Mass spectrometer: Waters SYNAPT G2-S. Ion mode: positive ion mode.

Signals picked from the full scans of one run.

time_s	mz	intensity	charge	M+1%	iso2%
410	883.758	4.1e2	-	-	-
412	766.297	5.3e2	-	-	-
412	941.835	3.9e2	-	-	-
412	789.624	3.6e2	-	-	-
412	202.176	3.4e2	-	-	-
412	59.054	3.0e2	-	-	-
412	564.376	2.1e2	-	-	-
416	239.148	4.5e2	-	-	-
416	949.326	3.7e2	-	-	-
416	791.662	3.5e2	-	-	-
418	83.079	3.7e2	-	-	-
418	971.878	3.0e2	-	-	-
418	768.727	2.7e2	-	-	-
418	1021.345	2.2e2	-	-	-
420	811.795	5.2e2	-	-	-
420	166.102	5.2e2	-	-	-
420	874.303	4.4e2	1	76	-
420	1022.349	3.4e2	-	-	-
420	284.295	3.3e2	-	-	-
420	120.976	3.2e2	-	-	-
420	509.469	3.1e2	-	-	-
422	675.223	4.5e2	-	-	-
422	178.871	4.3e2	-	-	-
422	944.851	4.0e2	-	-	-
422	870.746	3.8e2	-	-	-
422	231.248	3.7e2	-	-	-
422	732.154	2.3e2	-	-	-
424	848.734	5.2e2	-	-	-
424	225.156	4.7e2	-	-	-
424	516.554	4.0e2	-	-	-
424	286.311	3.8e2	-	-	-
424	900.785	3.6e2	-	-	-
424	256.262	3.4e2	-	-	-
424	139.045	3.1e2	-	-	-
424	955.847	2.4e2	-	-	-
426	739.270	3.7e2	-	-	-
426	139.117	3.1e2	-	-	-
426	570.615	2.9e2	-	-	-
426	889.794	2.7e2	-	-	-
429	691.515	2.4e2	-	-	-
431	721.532	4.4e2	-	-	-
431	457.275	3.6e2	-	-	-
431	430.096	2.8e2	-	-	-
433	897.759	5.0e2	-	-	-
433	858.739	3.8e2	-	-	-
433	763.251	3.6e2	-	-	-
433	827.691	3.4e2	-	-	-
435	848.743	4.3e2	-	-	-
435	839.818	3.2e2	-	-	-
435	314.284	2.8e2	-	-	-
435	797.760	2.7e2	-	-	-
435	875.783	2.5e2	-	-	-
437	178.868	4.0e2	-	-	-
437	362.310	3.6e2	-	-	-
437	165.096	2.4e2	-	-	-
439	312.363	4.5e2	-	-	-
439	777.660	3.6e2	-	-	-
439	903.805	3.4e2	-	-	-
439	388.398	3.4e2	-	-	-
439	357.072	2.9e2	-	-	-
439	895.751	2.8e2	-	-	-
442	228.265	5.2e2	-	-	-
442	860.769	5.0e2	-	-	-
442	898.763	3.5e2	-	-	-
442	852.841	3.3e2	-	-	-
444	551.642	4.9e2	-	-	-
444	133.080	4.8e2	-	-	-
444	283.175	4.6e2	-	-	-
444	285.334	2.8e2	-	-	-
446	428.045	5.4e2	-	-	-
446	930.839	3.4e2	-	-	-
446	888.791	3.2e2	-	-	-
446	364.322	2.3e2	-	-	-
448	815.694	4.9e2	-	-	-
448	747.582	3.7e2	-	-	-
448	705.531	3.4e2	-	-	-
448	885.761	3.1e2	-	-	-
448	309.041	2.5e2	-	-	-
450	327.204	5.1e2	-	-	-
450	830.698	4.4e2	-	-	-
450	719.544	4.2e2	-	-	-
450	1131.381	3.8e2	-	-	-
450	104.101	3.5e2	-	-	-
450	638.629	3.4e2	-	-	-
450	259.280	3.1e2	-	-	-
450	1133.366	2.6e2	-	-	-
452	1059.345	4.2e2	-	-	-
457	409.288	4.1e2	-	-	-
457	983.302	3.6e2	-	-	-
457	873.301	3.4e2	-	-	-
457	993.555	3.1e2	-	-	-
457	239.148	2.8e2	-	-	-
459	993.751	3.7e2	-	-	-
459	903.800	3.0e2	-	-	-
461	430.253	4.1e2	-	-	-
461	321.131	3.9e2	-	-	-
461	897.774	3.9e2	-	-	-
463	259.255	3.7e2	-	-	-
463	842.700	3.3e2	-	-	-
467	848.734	3.8e2	-	-	-
